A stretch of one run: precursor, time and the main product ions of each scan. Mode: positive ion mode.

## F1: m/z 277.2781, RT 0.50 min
221.0951	11
239.1069	83
240.1091	11
243.0632	13
261.0752	100
262.0819	10
263.0747	10

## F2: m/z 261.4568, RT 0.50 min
157.1345	64
174.0195	44
213.0180	56
232.0327	49
243.0667	100

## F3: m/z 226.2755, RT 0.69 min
154.0724	6
181.1345	23
209.1292	100
210.1305	19

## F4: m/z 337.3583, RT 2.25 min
163.0534	4
173.1281	5
177.0657	4
177.1040	7
178.1087	5
205.0978	100
206.0993	14
244.1306	3
261.1562	13
262.1594	5
298.1695	3
302.8375	5
306.1730	3
307.8268	4

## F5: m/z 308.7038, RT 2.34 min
162.0821	5
163.0503	8
173.1286	10
177.0659	6
177.1030	7
183.1136	5
187.0849	3
187.1080	8
201.1215	2
204.1342	22
205.0976	100
205.1378	3
206.1018	3
207.1052	3
303.2044	8

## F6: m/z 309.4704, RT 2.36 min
149.0732	2
163.0502	4
173.1280	2
177.0654	3
177.1027	11
178.1057	3
187.1083	2
204.1356	4
205.0974	100
206.0994	15

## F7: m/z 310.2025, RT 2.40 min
149.0724	2
149.1100	2
163.0504	6
177.0688	3
177.1016	8
178.1084	10
205.0977	100
206.1007	10

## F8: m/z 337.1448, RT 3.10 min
163.0494	7
177.0640	7
177.1017	12
183.1493	5
205.0973	100
206.1008	13
248.1485	3
310.8601	3
332.1810	3
333.8286	3

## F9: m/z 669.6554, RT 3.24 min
185.1645	12
198.1221	7
213.1222	7
213.1603	17
226.1208	26
227.1230	5
243.1108	7
244.0937	4
261.1165	10
312.2243	6
341.1419	11
348.2069	5
358.1296	4
358.1712	100
359.1725	22
457.2392	14

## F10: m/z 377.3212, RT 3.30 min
172.0875	5
198.0668	4
200.0825	3
243.0878	100
244.0915	16
257.1035	2
328.7076	3
341.1248	2
359.1342	8
360.1349	2

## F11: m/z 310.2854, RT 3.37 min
149.0724	2
162.0801	3
163.0497	10
177.0666	7
177.1023	9
187.0865	2
205.0973	100
206.1003	10

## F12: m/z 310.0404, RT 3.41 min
149.0715	3
163.0511	13
177.0664	7
177.1024	14
187.0879	3
205.0973	100
206.0997	13
207.1155	5
257.1722	3
307.1773	4

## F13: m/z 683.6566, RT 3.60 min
198.1244	2
199.1807	3
226.1195	22
227.1217	4
227.1759	13
243.1096	3
244.0921	6
244.1275	2
261.1200	9
326.2454	4
341.1470	10
342.1495	2
358.1718	100
359.1752	18
360.1772	3
404.2875	2
414.2557	2
426.2676	2
453.2612	2
454.2633	3
457.2408	12
458.2432	4
459.2421	2
466.3000	4
497.2719	3
550.3035	2

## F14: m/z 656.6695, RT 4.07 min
185.1648	20
198.0887	9
213.1595	43
214.1588	11
216.0985	29
229.1539	19
242.1478	6
282.1791	9
284.1622	9
299.2073	12
300.1923	14
301.1885	5
311.1711	7
312.1540	5
313.1605	6
317.2171	33
329.1822	57
330.1833	6
339.1662	7
340.1863	6
357.1783	8
382.2450	7
400.2546	15
410.2386	41
411.2435	14
428.2495	100
429.2505	25
442.2647	14
443.2679	5
444.2444	6
513.3392	25
523.3207	7
541.3340	67
542.3339	17

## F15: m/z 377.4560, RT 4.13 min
159.1133	7
185.1652	5
187.1076	15
197.8439	5
201.1218	8
209.1284	9
213.1231	100
214.1270	20
215.1299	9
226.1566	10
233.1645	5
242.1864	11
244.1718	4
250.9216	5
254.1481	7
282.1805	5
334.1896	4
341.2166	15
345.8637	9
346.1985	6
374.2403	6

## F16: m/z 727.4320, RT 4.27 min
189.1224	6
212.1024	6
252.3180	5
256.1298	12
257.1355	4
327.2028	10
341.2236	4
347.1894	5
355.1953	20
356.1985	7
381.2472	5
414.2377	9
415.2322	5
426.2637	7
429.2317	4
444.2449	100
445.2447	14
480.2452	6
515.2792	6
526.2939	6
539.3163	11
543.3105	18
593.2444	4
638.3845	19
639.3904	6
727.4312	18

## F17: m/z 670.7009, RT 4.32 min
171.1132	3
177.0894	2
199.1077	8
199.1813	9
227.1756	37
228.1805	5
256.1291	4
274.1397	100
275.1432	17
276.1548	2
284.1973	4
298.1687	2
298.2127	91
299.2152	17
369.2845	23
370.2894	4
373.2072	7
395.2657	3
397.2793	26
398.2831	7
405.7578	11
406.2603	8
424.4466	2
436.9090	3
444.2414	3
453.2330	2
478.2511	3
486.7822	2
504.2689	3
531.2736	2
549.2800	3
571.2901	2
591.3102	5
615.2850	2
625.3546	2
633.8463	2

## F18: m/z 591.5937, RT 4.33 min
185.1293	11
242.1136	7
245.1292	5
260.1245	100
261.1269	12
262.1286	2
302.1516	3
332.1970	3
407.1920	24
408.1945	6

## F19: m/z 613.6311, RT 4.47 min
199.1064	5
199.1801	13
200.1856	4
203.1011	4
213.1212	6
217.1186	64
218.1222	6
227.1749	62
228.1775	4
284.1969	8
298.2125	100
299.2145	14
300.1917	4
316.1857	10
332.6989	5
345.8552	5
352.2593	4
369.2849	21
370.2860	7
371.2871	7
371.7147	4
374.8681	9
375.2044	6
387.2245	5
388.2039	6
397.2786	21
398.2825	6
494.5984	4
501.2810	5
503.5892	5
509.2533	6
548.2682	5
548.6251	5
548.6936	4
561.7936	6
589.3193	5

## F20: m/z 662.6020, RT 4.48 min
185.1279	5
234.1089	7
242.1115	9
243.1173	4
260.1261	3
282.1800	5
295.1385	3
302.1482	4
313.1516	7
314.1581	3
331.1608	100
331.2608	4
332.1640	15
332.1981	6
344.1585	4
389.1791	3
409.2126	3
426.2326	4
478.2288	22
479.2314	7
486.2679	4
573.3023	4

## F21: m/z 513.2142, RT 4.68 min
199.1798	16
203.1402	25
215.1397	7
218.0144	6
219.1460	6
227.1757	56
228.1787	20
229.1541	5
249.1573	16
250.1618	5
279.1268	7
283.1444	100
284.1461	28
286.1391	6
298.2120	46
299.2157	8
311.1381	58
312.1403	10
316.2617	8
334.2723	8
366.2017	5
399.2490	6
414.2392	5
440.2216	10

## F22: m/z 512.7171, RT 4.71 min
185.1295	3
199.1803	39
200.1840	5
215.1388	7
227.1754	79
228.1786	17
253.2263	3
254.1946	3
257.9519	2
281.2239	3
283.1445	7
284.1466	2
284.1965	6
286.1774	5
294.1787	3
298.2121	100
299.1433	2
299.2148	20
300.2162	4
309.6667	4
369.2849	13
370.2889	4
374.2402	2
397.2805	8
398.2849	3
406.6837	3
432.7323	3
438.7468	3
456.2892	3
470.3041	3
470.7401	3
475.5826	3
492.9400	3
495.2724	4
501.2763	3
510.2806	2

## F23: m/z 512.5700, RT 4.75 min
171.1148	3
183.1866	3
185.1301	4
199.1805	48
200.1844	10
203.1367	3
215.1390	7
217.1955	3
227.1756	94
228.1789	18
283.1440	5
284.1958	7
285.2039	3
286.1749	5
293.1431	3
298.2121	100
299.2155	19
321.1620	3
338.1676	4
341.2094	3
358.1913	3
362.1828	3
369.2859	11
370.2872	3
393.2461	3
397.2804	11
398.2791	3
400.4773	3
401.7074	3
418.2331	4
426.2512	8
442.2834	3
454.2427	3
483.2087	3
485.2671	3
501.6108	3

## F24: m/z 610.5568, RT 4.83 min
191.1167	5
199.1075	10
219.1133	9
227.1031	47
231.1100	4
263.1040	4
277.1177	27
278.1190	9
295.1292	17
374.1674	7
378.6537	4
380.7141	4
392.1809	100
393.1839	17
394.1891	4
397.2101	5
406.7291	6
423.2437	4
452.8820	7
463.2193	9
464.2208	5
464.2645	4
485.2628	5
504.2854	4
516.2363	4
516.7492	6
548.9849	5
557.3066	4
565.0132	5
567.7173	6
567.9734	7
572.0574	5
593.0518	6

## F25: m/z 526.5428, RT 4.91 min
191.1180	31
199.1092	35
201.0868	15
219.1133	19
227.1029	86
228.1068	12
233.1641	8
240.1348	16
242.1862	14
249.1224	15
259.1071	7
277.1178	27
298.1408	8
347.1912	44
348.1956	13
359.2026	14
363.6942	12
372.6993	20
373.2000	16
374.1705	76
375.1721	23
380.7097	9
381.7068	12
382.2052	8
389.2508	8
390.2026	12
408.2168	19
417.2221	100
417.7236	42
459.2563	17
460.2738	16
487.2549	24
500.2611	8
500.9315	12
518.2951	15
519.3002	13

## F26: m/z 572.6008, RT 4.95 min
197.1287	5
213.1238	100
214.1262	13
215.1298	2
233.1649	17
234.1682	2
261.1597	30
262.1624	5
312.1927	5
342.2202	3
358.2119	3
360.2248	4
417.2216	5
417.7217	2
457.2785	2

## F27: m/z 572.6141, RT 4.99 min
198.1301	2
213.0961	2
213.1233	100
214.1266	12
215.1292	5
233.1645	16
234.1688	3
261.1600	27
262.1640	10
312.1931	4
358.2135	3
360.2263	6
429.2847	3

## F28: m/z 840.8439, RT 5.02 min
199.1819	2
227.1749	14
228.1789	6
256.1304	4
284.1945	4
298.2120	30
299.2143	4
313.1505	3
327.2023	9
347.1903	3
355.1967	18
369.2829	8
370.2870	3
397.2798	10
421.2534	2
426.2315	6
441.2728	3
444.2444	100
445.2470	21
446.2452	4
447.2613	6
448.2558	3
467.2290	3
530.2874	3
539.2151	2
543.3109	8
544.3158	2
552.9560	4
572.3425	3
614.3507	4
644.3152	3
649.3262	3
652.4002	5
733.8536	2
751.4706	9
752.4697	3

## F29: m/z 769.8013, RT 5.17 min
199.1082	6
199.1800	5
227.1742	11
276.1552	5
277.1551	3
298.2127	41
299.2143	9
355.1960	5
356.2040	3
369.2168	3
369.2850	9
370.2905	3
373.2072	100
374.2091	20
375.2108	5
395.2661	3
397.2796	11
398.2823	3
417.2308	3
466.8961	3
468.2442	3
468.5736	3
472.2728	8
473.2789	3
543.3109	3
553.2854	3
553.6216	3
554.7844	3
592.8157	3
595.3760	4
618.3243	3
699.8538	4
700.3551	3
702.3687	5
706.4031	3
706.8914	5

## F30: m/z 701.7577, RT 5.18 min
185.1302	6
216.1001	4
219.1097	5
242.1133	7
295.1392	6
319.6929	5
373.2085	8
396.1869	5
417.2172	7
417.2470	6
445.2451	5
455.2139	7
468.2358	7
479.7367	7
486.7853	5
516.3099	9
518.2393	5
527.2703	8
527.7629	5
536.2734	100
536.3328	5
536.7757	41
537.2742	15
541.3306	5
556.2237	6
574.3085	5
598.2817	7
599.2943	5
601.2968	5
607.2964	18
607.7961	21
608.3003	5
609.8071	15
610.3098	26
610.8148	5
631.3350	7

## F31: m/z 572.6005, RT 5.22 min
197.1268	7
201.1264	3
213.1232	100
214.1273	19
229.1539	4
230.1163	4
233.1658	25
261.1602	32
262.1626	9
263.1674	3
312.1934	9
315.2106	3
338.2079	3
360.2250	7
417.2231	5
457.2823	4

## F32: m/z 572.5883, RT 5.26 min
197.1283	3
213.1237	100
214.1263	15
229.1564	4
233.1641	21
234.1688	5
245.1304	4
261.1587	34
262.1626	5
312.1903	4
360.2296	3
361.2310	4
531.2983	3

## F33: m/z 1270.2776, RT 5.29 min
163.0603	8
259.0813	7
295.1013	14
296.1062	3
309.0808	5
321.0809	12
325.1115	12
339.0914	9
381.3153	7
403.3350	4
421.3450	49
422.3475	21
423.3584	7
424.3653	3
439.3558	100
440.3593	37
441.3627	8
457.3663	50
458.3691	21
459.3720	5
501.1426	5
553.3875	9
571.3974	11
572.4014	5
589.4079	10
590.4103	5
597.3774	11
598.3780	6
615.3876	22
616.3901	9
633.3973	19
634.4015	6
651.4062	7
652.4130	6
783.4517	3
975.5150	3

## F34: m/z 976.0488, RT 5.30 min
163.0590	8
201.1619	8
219.1737	8
263.2000	7
321.0808	9
325.1164	5
331.2606	7
339.0935	8
381.3111	7
409.3488	7
421.3461	27
422.3509	8
439.3546	68
440.3593	31
441.3600	5
457.3661	100
458.3704	20
459.3732	7
597.3737	11
598.3795	5
615.3882	16
616.3892	9
633.3958	7
634.3998	8
783.4442	6

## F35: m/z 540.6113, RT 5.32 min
171.1500	3
185.1658	28
199.1426	5
199.1811	14
200.1875	3
213.1243	4
213.1601	100
214.1625	13
215.1400	14
227.1752	59
228.1792	11
229.1551	36
230.1587	7
238.7856	3
241.1548	3
267.2049	6
281.2204	5
312.2277	93
313.2312	16
326.2438	45
327.2463	10
328.2248	4
329.2252	3
362.7245	3
380.2908	4
397.3148	14
398.3201	7
403.2260	4
420.7344	4
425.3114	9
435.2365	3
526.7689	4
529.2989	3
529.8068	4
531.2645	3
535.6485	3

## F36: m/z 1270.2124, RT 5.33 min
159.0302	8
163.0603	5
259.0820	11
285.0602	10
295.1025	12
296.1044	6
321.0802	17
325.1138	15
339.0935	9
381.3158	8
403.3380	8
421.3455	41
422.3493	22
423.3597	8
439.3557	100
440.3589	50
441.3626	6
457.3674	63
458.3705	11
501.1464	6
553.3892	11
571.3956	18
572.4029	5
589.4067	8
597.3788	10
598.3757	10
607.4214	6
615.3847	22
616.3920	7
617.3950	8
633.4011	13
634.3997	6
635.3999	8
651.4101	10
729.4227	6
784.4509	7

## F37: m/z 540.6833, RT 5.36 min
185.1654	22
186.1693	5
199.1453	5
199.1807	17
200.1463	2
213.1599	100
214.1637	10
215.1381	7
216.1408	2
227.1758	60
228.1791	8
229.1546	18
230.1599	6
267.2065	4
268.2078	3
268.9412	3
281.2241	7
312.2282	76
313.2308	21
314.2021	2
314.2383	3
326.2439	44
327.2455	11
384.2531	3
397.3160	10
405.1091	2
415.7386	6
416.2407	4
416.7425	3
425.3124	15
426.3161	5
454.1802	2
511.5541	4
511.8986	4
512.2193	3
533.7450	3

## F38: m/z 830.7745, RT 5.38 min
226.1188	18
227.1758	11
280.1277	5
281.1326	2
325.1897	4
326.2435	3
340.1614	7
341.1464	4
375.1230	3
390.1774	3
408.1859	6
459.2329	3
470.2013	3
488.2139	16
489.2161	3
505.2400	100
506.2414	28
507.2446	7
510.3007	2
604.3041	11
605.3078	6
665.3956	3

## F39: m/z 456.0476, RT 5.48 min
185.1638	10
199.1811	91
200.1845	18
213.1596	5
227.1505	4
227.1755	100
228.1785	14
229.1546	30
230.1592	9
231.1720	20
232.1783	3
295.2368	4
326.2459	4
340.1620	4
340.2571	4
353.6635	4
370.7137	4
402.7308	4
409.7488	4

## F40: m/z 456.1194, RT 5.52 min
170.8792	4
185.1656	3
199.1810	85
200.1845	18
213.1581	3
227.1756	100
228.1786	8
229.1548	35
230.1585	9
231.1701	21
232.1723	3
340.2544	5
342.2366	3
352.2231	3
402.2396	3
410.2152	4
436.7421	4
448.9084	4

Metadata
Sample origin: Sorangium cellulosum
Instrument: maXis 4G
Study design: Method development for SPL-MS2, a data acquisition approach for LC-MS2 of myxobacterial extracts, compared with standard auto-MS2. Two Sorangium cellulosum strains were grown in several media, and extracts pooled from three biological replicates were measured in technical triplicate, together with medium blanks.
Strain: So ce38
Method: auto-MS2
Extract: culture extract
Medium: H medium
Data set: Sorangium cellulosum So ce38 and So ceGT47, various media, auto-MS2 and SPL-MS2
